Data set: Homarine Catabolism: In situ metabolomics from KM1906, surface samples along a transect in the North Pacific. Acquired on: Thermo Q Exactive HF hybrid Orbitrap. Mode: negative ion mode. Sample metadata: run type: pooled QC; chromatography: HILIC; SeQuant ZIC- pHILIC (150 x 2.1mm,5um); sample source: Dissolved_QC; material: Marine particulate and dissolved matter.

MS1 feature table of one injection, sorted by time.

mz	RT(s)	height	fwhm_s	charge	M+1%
178.934	1261	6.5e4	26	-	-
125.035	1262	3.0e5	25	-	-
210.079	1262	6.1e4	29	-	-
398.874	1262	5.4e4	8	-	-
228.050	1262	5.1e4	13	-	-
119.061	1263	7.9e4	19	-	-
108.039	1263	6.7e4	15	-	-
115.050	1263	3.6e4	8	-	-
237.125	1264	5.2e4	8	-	-
498.831	1264	5.1e4	11	-	-
220.936	1264	4.7e4	4	-	-
61.017	1265	3.1e5	10	-	-
61.970	1265	5.8e4	14	-	-
109.941	1265	4.6e4	25	-	-
146.055	1265	4.4e4	24	-	-
137.054	1265	4.1e4	17	-	-
97.040	1266	2.5e5	24	-	-
135.944	1266	1.8e5	37	-	-
193.073	1266	8.8e4	23	-	-
112.039	1266	8.4e4	25	-	-
104.024	1266	8.2e4	23	-	-
151.051	1266	7.1e4	40	-	-
132.020	1266	6.7e4	10	-	-
176.046	1266	6.5e4	18	-	-
84.027	1266	5.7e4	14	-	-
203.094	1266	5.7e4	4	-	-
162.078	1266	4.5e4	11	-	-
123.603	1266	3.4e4	13	-	-
165.041	1267	7.1e4	44	-	-
313.932	1267	5.5e4	16	-	-
200.945	1269	4.0e4	11	-	-
82.040	1269	3.1e5	16	-	-
65.997	1269	3.1e5	16	-	-
166.062	1269	1.9e5	7	-	-
84.019	1269	1.8e5	20	-	-
69.008	1269	1.4e5	23	-	-
94.004	1269	1.3e5	5	-	-
76.987	1269	1.0e5	6	-	-
151.062	1269	7.8e4	10	-	-
185.083	1269	7.3e4	20	-	-
